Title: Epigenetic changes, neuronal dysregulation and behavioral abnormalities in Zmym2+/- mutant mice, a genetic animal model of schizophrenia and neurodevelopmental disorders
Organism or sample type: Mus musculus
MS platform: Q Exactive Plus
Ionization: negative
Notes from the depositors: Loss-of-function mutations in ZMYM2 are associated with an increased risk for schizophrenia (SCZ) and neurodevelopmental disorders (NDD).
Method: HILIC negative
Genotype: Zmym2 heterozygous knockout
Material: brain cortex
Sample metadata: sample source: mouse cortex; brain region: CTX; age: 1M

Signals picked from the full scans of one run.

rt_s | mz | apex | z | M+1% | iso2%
358 | 96.976 | 3.5e5 | - | - | -
358 | 123.992 | 3.2e5 | - | - | -
358 | 99.009 | 2.2e5 | - | - | -
358 | 94.981 | 1.1e6 | - | - | -
358 | 78.959 | 4.1e5 | - | - | -
359 | 124.999 | 2.7e5 | - | - | -
359 | 78.966 | 1.5e5 | - | - | -
359 | 122.976 | 3.7e5 | - | - | -
359 | 123.992 | 3.4e5 | - | - | -
359 | 99.009 | 2.4e5 | - | - | -
359 | 130.087 | 1.8e5 | - | - | -
359 | 124.999 | 2.9e5 | - | - | -
360 | 78.959 | 6.4e5 | - | - | -
360 | 122.976 | 3.8e5 | - | - | -
361 | 122.985 | 1.8e5 | - | - | -
361 | 173.009 | 1.3e6 | - | - | -
362 | 76.970 | 1.3e6 | - | - | -
362 | 94.981 | 1.1e6 | - | - | -
362 | 78.959 | 8.4e5 | - | - | -
362 | 105.019 | 1.4e5 | - | - | -
362 | 242.080 | 7.1e5 | - | - | -
362 | 122.976 | 4.2e5 | - | - | -
362 | 129.020 | 1.2e5 | - | - | -
363 | 96.976 | 3.0e5 | - | - | -
364 | 94.981 | 1.1e6 | - | - | -
364 | 186.974 | 4.1e5 | - | - | -
364 | 98.972 | 2.2e5 | - | - | -
364 | 122.985 | 1.8e5 | - | - | -
364 | 97.988 | 1.6e5 | - | - | -
365 | 122.976 | 3.8e5 | - | - | -
365 | 130.087 | 1.9e5 | - | - | -
365 | 123.992 | 3.4e5 | - | - | -
366 | 122.976 | 4.2e5 | - | - | -
366 | 99.009 | 2.6e5 | 1 | 8 | -
366 | 94.981 | 1.2e6 | - | - | -
366 | 71.014 | 4.1e5 | - | - | -
366 | 124.999 | 2.7e5 | - | - | -
366 | 122.985 | 1.3e5 | - | - | -
367 | 201.026 | 1.1e5 | 1 | 16 | -
367 | 97.988 | 1.2e5 | - | - | -
368 | 123.992 | 3.2e5 | - | - | -
368 | 434.300 | 1.1e5 | - | - | -
369 | 94.981 | 1.2e6 | - | - | -
369 | 130.087 | 1.6e5 | - | - | -
369 | 78.959 | 4.5e5 | - | - | -
369 | 98.972 | 1.9e5 | - | - | -
370 | 124.999 | 2.7e5 | - | - | -
370 | 449.292 | 1.2e5 | - | - | -
370 | 122.976 | 4.3e5 | - | - | -
370 | 78.959 | 3.7e5 | - | - | -
371 | 292.892 | 3.3e5 | - | - | -
371 | 97.988 | 1.3e5 | - | - | -
371 | 124.999 | 2.7e5 | - | - | -
371 | 158.912 | 2.2e5 | - | - | -
372 | 130.087 | 2.0e5 | - | - | -
372 | 78.959 | 3.0e5 | - | - | -
372 | 124.999 | 2.8e5 | - | - | -
372 | 176.043 | 2.3e5 | - | - | -
373 | 160.912 | 2.0e5 | - | - | -
373 | 390.255 | 1.3e5 | - | - | -
373 | 94.981 | 1.2e6 | - | - | -
373 | 98.972 | 1.8e5 | - | - | -
374 | 123.992 | 3.2e5 | - | - | -
374 | 122.976 | 4.5e5 | - | - | -
374 | 124.999 | 2.5e5 | - | - | -
375 | 174.955 | 5.7e5 | - | - | -
375 | 407.282 | 4.6e5 | - | - | -
375 | 173.958 | 8.4e5 | - | - | -
375 | 433.297 | 4.9e5 | - | - | -
375 | 156.944 | 4.4e5 | - | - | -
375 | 233.925 | 1.8e5 | - | - | -
375 | 234.922 | 1.2e5 | - | - | -
375 | 155.947 | 6.7e5 | - | - | -
375 | 123.992 | 3.0e5 | - | - | -
375 | 76.970 | 1.4e6 | - | - | -
375 | 94.981 | 1.2e6 | - | - | -
376 | 124.999 | 2.7e5 | - | - | -
376 | 130.087 | 1.9e5 | - | - | -
377 | 76.970 | 1.4e6 | - | - | -
377 | 232.925 | 1.3e6 | - | - | -
377 | 122.976 | 4.3e5 | - | - | -
379 | 96.976 | 2.7e5 | - | - | -
379 | 229.083 | 1.3e5 | - | - | -
379 | 122.976 | 4.3e5 | - | - | -
379 | 76.970 | 1.3e6 | - | - | -
379 | 130.087 | 1.8e5 | - | - | -
380 | 98.972 | 1.6e5 | - | - | -
381 | 141.017 | 1.2e6 | - | - | -
381 | 174.962 | 1.3e5 | - | - | -
381 | 76.970 | 1.4e6 | - | - | -
382 | 73.030 | 2.8e5 | - | - | -
382 | 124.999 | 2.6e5 | - | - | -
382 | 174.993 | 1.1e5 | - | - | -
383 | 122.976 | 4.4e5 | - | - | -
383 | 241.060 | 1.7e5 | 1 | 8 | -
383 | 243.161 | 1.4e5 | 1 | 16 | -
383 | 123.992 | 3.1e5 | - | - | -
383 | 97.988 | 1.4e5 | - | - | -
384 | 122.976 | 3.9e5 | - | - | -
384 | 76.970 | 1.4e6 | - | - | -
384 | 94.981 | 1.2e6 | - | - | -
385 | 140.012 | 7.9e5 | - | - | -
385 | 78.959 | 1.1e6 | - | - | -
385 | 128.035 | 3.6e5 | - | - | -
385 | 203.068 | 1.8e5 | - | - | -
386 | 156.030 | 5.9e5 | - | - | -
386 | 122.976 | 3.6e5 | - | - | -
386 | 202.072 | 1.2e5 | - | - | -
386 | 259.018 | 1.1e5 | - | - | -
387 | 205.072 | 2.2e5 | - | - | -
387 | 128.035 | 7.9e5 | - | - | -
387 | 222.015 | 2.4e5 | - | - | -
388 | 144.067 | 6.0e5 | - | - | -
388 | 102.056 | 2.7e5 | - | - | -
388 | 295.967 | 1.6e5 | - | - | -
388 | 146.046 | 1.2e5 | - | - | -
388 | 139.015 | 1.3e6 | - | - | -
388 | 112.041 | 1.3e6 | - | - | -
388 | 94.981 | 1.2e6 | - | - | -
388 | 71.014 | 1.1e6 | - | - | -
388 | 143.072 | 1.1e5 | - | - | -
388 | 170.046 | 4.8e5 | - | - | -
388 | 231.063 | 1.8e5 | - | - | -
388 | 237.989 | 1.1e5 | - | - | -
389 | 163.986 | 1.7e5 | - | - | -
389 | 303.013 | 1.6e5 | - | - | -
389 | 96.993 | 5.8e5 | - | - | -
389 | 130.046 | 1.7e5 | - | - | -
389 | 71.014 | 1.3e6 | - | - | -
389 | 132.030 | 7.9e5 | - | - | -
389 | 261.073 | 1.1e5 | - | - | -
390 | 318.987 | 1.8e5 | - | - | -
390 | 72.009 | 1.4e5 | - | - | -
390 | 217.989 | 9.2e5 | - | - | -
390 | 128.035 | 4.3e5 | - | - | -
391 | 96.993 | 1.0e6 | - | - | -
391 | 187.098 | 4.9e5 | 1 | 12 | -
391 | 201.114 | 1.2e5 | - | - | -
391 | 139.015 | 1.2e6 | - | - | -
391 | 189.052 | 1.3e5 | - | - | -
391 | 174.114 | 1.6e5 | - | - | -
391 | 337.042 | 1.4e5 | - | - | -
392 | 173.082 | 1.8e5 | - | - | -
392 | 130.046 | 5.4e5 | - | - | -
393 | 115.000 | 1.2e5 | - | - | -
393 | 86.061 | 1.1e5 | - | - | -
393 | 130.066 | 1.1e5 | - | - | -
393 | 130.046 | 5.7e5 | - | - | -
393 | 208.073 | 1.1e5 | - | - | -
393 | 96.009 | 1.0e5 | - | - | -
393 | 130.044 | 2.7e5 | - | - | -
393 | 73.122 | 1.6e5 | - | - | -
393 | 130.196 | 1.3e5 | - | - | -
393 | 130.060 | 1.1e5 | - | - | -
394 | 371.072 | 1.1e6 | - | - | -
394 | 272.009 | 2.2e5 | - | - | -
394 | 72.009 | 4.6e5 | - | - | -
394 | 425.001 | 3.1e5 | - | - | -
394 | 173.484 | 1.8e5 | - | - | -
394 | 86.025 | 1.8e5 | - | - | -
394 | 133.034 | 1.5e5 | - | - | -
394 | 72.017 | 1.2e5 | - | - | -
394 | 173.818 | 1.2e6 | - | - | -
394 | 132.055 | 5.4e5 | - | - | -
394 | 174.266 | 3.9e5 | - | - | -
394 | 409.027 | 2.9e5 | - | - | -
394 | 116.024 | 2.2e5 | - | - | -
395 | 174.262 | 6.9e5 | - | - | -
395 | 196.023 | 5.5e5 | - | - | -
395 | 175.038 | 1.4e6 | - | - | -
395 | 387.046 | 1.1e6 | 1 | 18 | -
395 | 462.957 | 1.3e5 | - | - | -
395 | 70.030 | 1.2e6 | - | - | -
395 | 162.049 | 1.2e5 | - | - | -
395 | 372.075 | 2.0e5 | - | - | -
395 | 84.046 | 1.1e5 | - | - | -
396 | 89.038 | 2.0e5 | - | - | -
396 | 511.328 | 1.6e5 | - | - | -
396 | 118.993 | 2.3e5 | - | - | -
396 | 73.123 | 1.5e5 | - | - | -
396 | 211.997 | 4.4e5 | - | - | -
396 | 119.017 | 1.7e5 | - | - | -
396 | 613.142 | 1.9e5 | - | - | -
396 | 446.983 | 1.8e5 | - | - | -
397 | 99.045 | 5.2e5 | - | - | -
397 | 145.051 | 2.9e5 | - | - | -
397 | 309.974 | 2.7e5 | - | - | -
397 | 294.000 | 2.4e5 | - | - | -
397 | 431.281 | 1.2e5 | - | - | -
397 | 73.029 | 5.2e5 | - | - | -
398 | 133.014 | 1.2e6 | - | - | -
398 | 173.009 | 1.8e5 | - | - | -
398 | 173.046 | 1.2e5 | - | - | -
398 | 101.061 | 1.1e5 | - | - | -
398 | 90.986 | 1.1e5 | - | - | -
398 | 85.030 | 5.4e5 | 1 | 6 | -
398 | 99.009 | 2.5e5 | - | - | -
398 | 98.972 | 1.4e5 | - | - | -
399 | 130.087 | 2.2e5 | - | - | -
399 | 183.024 | 1.5e5 | - | - | -
399 | 116.035 | 1.2e5 | - | - | -
399 | 98.025 | 1.1e5 | - | - | -
399 | 103.040 | 8.2e5 | 1 | 4 | -
399 | 101.024 | 6.9e5 | - | - | -
399 | 131.035 | 5.2e5 | 1 | 6 | -
399 | 186.974 | 3.3e5 | - | - | -
399 | 87.045 | 3.3e5 | 1 | 9 | -
399 | 124.999 | 2.4e5 | - | - | -
399 | 177.040 | 2.1e5 | - | - | -
399 | 142.999 | 1.8e5 | - | - | -
399 | 75.009 | 1.5e5 | - | - | -
399 | 449.292 | 1.3e5 | - | - | -
399 | 390.255 | 1.2e5 | - | - | -
399 | 139.015 | 1.3e6 | - | - | -
399 | 156.991 | 1.2e6 | - | - | -
399 | 94.981 | 1.1e6 | - | - | -
399 | 85.030 | 8.4e5 | 1 | 4 | -
399 | 173.009 | 6.6e5 | 1 | 6 | -
399 | 122.976 | 3.7e5 | - | - | -
399 | 160.025 | 1.4e5 | - | - | -
399 | 105.019 | 1.2e5 | - | - | -
400 | 123.992 | 2.7e5 | - | - | -
400 | 96.976 | 2.6e5 | - | - | -
400 | 168.963 | 1.5e5 | - | - | -
400 | 130.087 | 1.8e5 | - | - | -
400 | 78.966 | 1.2e5 | - | - | -
400 | 98.972 | 1.2e5 | - | - | -
400 | 141.017 | 1.0e6 | - | - | -
400 | 78.959 | 7.4e5 | - | - | -
400 | 130.023 | 2.4e5 | - | - | -
401 | 99.009 | 5.4e5 | - | - | -
401 | 122.976 | 3.2e5 | - | - | -
402 | 133.008 | 2.0e5 | - | - | -
402 | 76.970 | 1.3e6 | - | - | -
402 | 99.009 | 6.2e5 | 1 | 5 | -
402 | 78.959 | 5.9e5 | - | - | -
402 | 139.015 | 1.2e6 | - | - | -
402 | 72.993 | 8.5e5 | - | - | -
403 | 75.009 | 2.5e5 | - | - | -
403 | 210.992 | 1.5e5 | - | - | -
403 | 72.993 | 1.2e6 | - | - | -
403 | 172.986 | 4.3e5 | 1 | 9 | -
403 | 123.992 | 2.7e5 | - | - | -
403 | 244.971 | 1.4e5 | - | - | -
403 | 75.009 | 2.7e5 | - | - | -
404 | 133.006 | 1.2e5 | - | - | -
404 | 133.009 | 6.2e5 | - | - | -
404 | 130.087 | 2.0e5 | - | - | -
405 | 90.028 | 1.9e5 | - | - | -
405 | 606.075 | 5.1e5 | 1 | 19 | -
405 | 72.017 | 2.0e5 | - | - | -
405 | 117.008 | 4.4e5 | - | - | -
406 | 268.947 | 1.5e5 | - | - | -
407 | 87.009 | 3.3e5 | - | - | -
407 | 170.970 | 1.9e5 | - | - | -
407 | 76.970 | 1.3e6 | - | - | -
408 | 75.009 | 1.5e5 | - | - | -
409 | 139.015 | 1.2e6 | - | - | -
409 | 115.010 | 1.2e5 | - | - | -
409 | 147.030 | 6.3e5 | - | - | -
410 | 300.049 | 3.5e5 | 1 | 11 | -
410 | 72.993 | 6.2e5 | - | - | -
410 | 146.966 | 1.2e5 | - | - | -
410 | 139.015 | 1.2e6 | - | - | -
410 | 122.976 | 3.7e5 | - | - | -
410 | 94.981 | 1.2e6 | - | - | -
410 | 123.992 | 2.5e5 | - | - | -
410 | 96.976 | 2.4e5 | - | - | -
410 | 157.014 | 2.0e5 | 1 | 9 | -
411 | 177.040 | 1.4e5 | - | - | -
411 | 124.999 | 2.5e5 | - | - | -
411 | 142.999 | 1.9e5 | - | - | -
412 | 173.009 | 5.7e5 | - | - | -
412 | 96.976 | 2.4e5 | - | - | -
412 | 122.976 | 4.3e5 | - | - | -
413 | 94.981 | 1.1e6 | - | - | -
413 | 78.959 | 2.1e5 | - | - | -
413 | 96.976 | 2.5e5 | - | - | -
414 | 122.976 | 4.7e5 | - | - | -
414 | 76.970 | 1.2e6 | - | - | -
415 | 173.009 | 5.3e5 | - | - | -
415 | 103.004 | 4.3e5 | 1 | 4 | -
415 | 87.045 | 2.0e5 | 1 | 6 | -
415 | 98.972 | 1.1e5 | - | - | -
416 | 94.981 | 1.2e6 | - | - | -
416 | 73.030 | 7.5e5 | - | - | -
416 | 124.999 | 2.3e5 | 1 | 7 | 8
416 | 565.049 | 1.2e5 | - | - | -
416 | 76.970 | 1.1e6 | - | - | -
417 | 103.004 | 4.1e5 | - | - | -
418 | 94.981 | 1.2e6 | - | - | -
418 | 130.087 | 1.7e5 | - | - | -
418 | 138.971 | 1.4e5 | - | - | -
418 | 425.081 | 2.6e5 | - | - | -
418 | 123.992 | 2.4e5 | - | - | -
419 | 96.976 | 2.3e5 | - | - | -
419 | 142.999 | 1.7e5 | - | - | -
419 | 122.976 | 4.4e5 | - | - | -
420 | 130.087 | 1.8e5 | - | - | -
420 | 122.976 | 5.0e5 | - | - | -
420 | 129.019 | 1.4e5 | - | - | -
421 | 124.999 | 2.3e5 | - | - | -
421 | 85.030 | 1.7e5 | - | - | -
421 | 76.970 | 1.2e6 | - | - | -
421 | 117.019 | 3.5e5 | - | - | -
421 | 96.970 | 3.3e5 | - | - | -
421 | 78.959 | 2.3e5 | - | - | -
421 | 130.087 | 1.8e5 | - | - | -
422 | 114.980 | 1.2e5 | - | - | -
422 | 142.999 | 2.1e5 | - | - | -
423 | 122.976 | 4.9e5 | - | - | -
423 | 73.030 | 4.4e5 | - | - | -
423 | 117.019 | 3.6e5 | - | - | -
423 | 118.993 | 1.9e5 | - | - | -
423 | 127.077 | 1.3e5 | - | - | -
423 | 78.959 | 3.1e5 | - | - | -
423 | 96.970 | 7.2e5 | - | - | -
424 | 76.970 | 1.2e6 | - | - | -
424 | 96.960 | 1.1e5 | - | - | -
424 | 94.981 | 1.2e6 | - | - | -
424 | 122.976 | 5.4e5 | - | - | -
424 | 78.959 | 3.8e5 | - | - | -
424 | 124.999 | 2.2e5 | - | - | -
425 | 231.028 | 1.5e5 | - | - | -
425 | 76.970 | 1.3e6 | - | - | -
425 | 133.014 | 6.4e5 | - | - | -
425 | 139.015 | 1.1e6 | - | - | -
425 | 127.077 | 4.4e5 | - | - | -
426 | 96.976 | 2.3e5 | - | - | -
427 | 142.999 | 1.9e5 | - | - | -
427 | 117.019 | 3.5e5 | - | - | -
427 | 127.077 | 6.2e5 | 1 | 10 | -
427 | 133.014 | 5.8e5 | - | - | -
427 | 173.009 | 5.6e5 | - | - | -
427 | 122.976 | 5.0e5 | 1 | 3 | -
427 | 171.007 | 2.8e5 | - | - | -
427 | 171.067 | 7.0e5 | 1 | 10 | -
427 | 300.050 | 3.4e5 | 1 | 10 | -
428 | 76.970 | 1.1e6 | - | - | -
428 | 96.960 | 5.2e5 | - | - | -
428 | 319.044 | 2.3e5 | - | - | -
428 | 275.089 | 4.8e5 | 1 | 13 | -
428 | 73.030 | 4.3e5 | - | - | -
428 | 101.024 | 1.9e5 | - | - | -
429 | 94.981 | 1.2e6 | - | - | -
429 | 78.959 | 1.1e6 | - | - | -
429 | 73.030 | 4.2e5 | - | - | -
429 | 289.033 | 6.5e5 | 1 | 8 | -
430 | 168.991 | 2.1e5 | - | - | -
430 | 88.988 | 4.1e5 | - | - | -
430 | 117.019 | 3.0e5 | - | - | -
430 | 206.947 | 1.2e5 | - | - | -
430 | 142.999 | 2.0e5 | - | - | -
430 | 94.981 | 1.1e6 | - | - | -
431 | 229.012 | 7.6e5 | 1 | 6 | -
431 | 211.002 | 1.6e5 | - | - | -
431 | 99.009 | 1.6e5 | - | - | -
432 | 232.893 | 1.1e5 | - | - | -
433 | 133.014 | 7.3e5 | - | - | -
433 | 98.956 | 1.6e5 | - | - | -
433 | 121.030 | 1.4e5 | - | - | -
433 | 266.940 | 1.2e5 | - | - | -
433 | 127.077 | 1.1e5 | - | - | -
434 | 115.004 | 6.6e5 | - | - | -
434 | 87.009 | 1.9e5 | - | - | -
434 | 208.963 | 1.9e5 | - | - | -
434 | 188.963 | 4.8e5 | - | - | -
434 | 71.014 | 4.1e5 | - | - | -
434 | 73.030 | 4.0e5 | - | - | -
434 | 130.999 | 1.3e5 | - | - | -
434 | 180.982 | 1.2e5 | - | - | -
434 | 123.992 | 2.0e5 | - | - | -
435 | 122.976 | 5.2e5 | - | - | -
435 | 173.009 | 6.1e5 | - | - | -
435 | 199.002 | 5.0e5 | - | - | -
435 | 138.980 | 2.3e5 | - | - | -
435 | 176.936 | 2.0e5 | - | - | -
436 | 236.958 | 1.2e5 | - | - | -
436 | 73.030 | 3.8e5 | - | - | -
436 | 76.970 | 1.2e6 | - | - | -
436 | 122.976 | 5.1e5 | - | - | -
436 | 88.988 | 4.7e5 | - | - | -
437 | 139.015 | 9.3e5 | - | - | -
438 | 96.976 | 2.2e5 | - | - | -
438 | 124.999 | 2.1e5 | - | - | -
439 | 94.981 | 1.2e6 | - | - | -
439 | 139.015 | 9.5e5 | - | - | -
439 | 270.935 | 4.3e5 | - | - | -
439 | 73.030 | 3.8e5 | - | - | -
439 | 76.970 | 1.1e6 | - | - | -
440 | 139.015 | 1.0e6 | - | - | -
440 | 122.976 | 5.1e5 | - | - | -
440 | 73.030 | 3.9e5 | - | - | -
440 | 123.992 | 2.2e5 | - | - | -
440 | 158.989 | 2.1e5 | - | - | -
440 | 105.019 | 1.5e5 | - | - | -
440 | 434.300 | 1.1e5 | - | - | -
440 | 94.981 | 1.1e6 | - | - | -
440 | 173.958 | 8.9e5 | - | - | -
440 | 115.004 | 4.0e5 | - | - | -
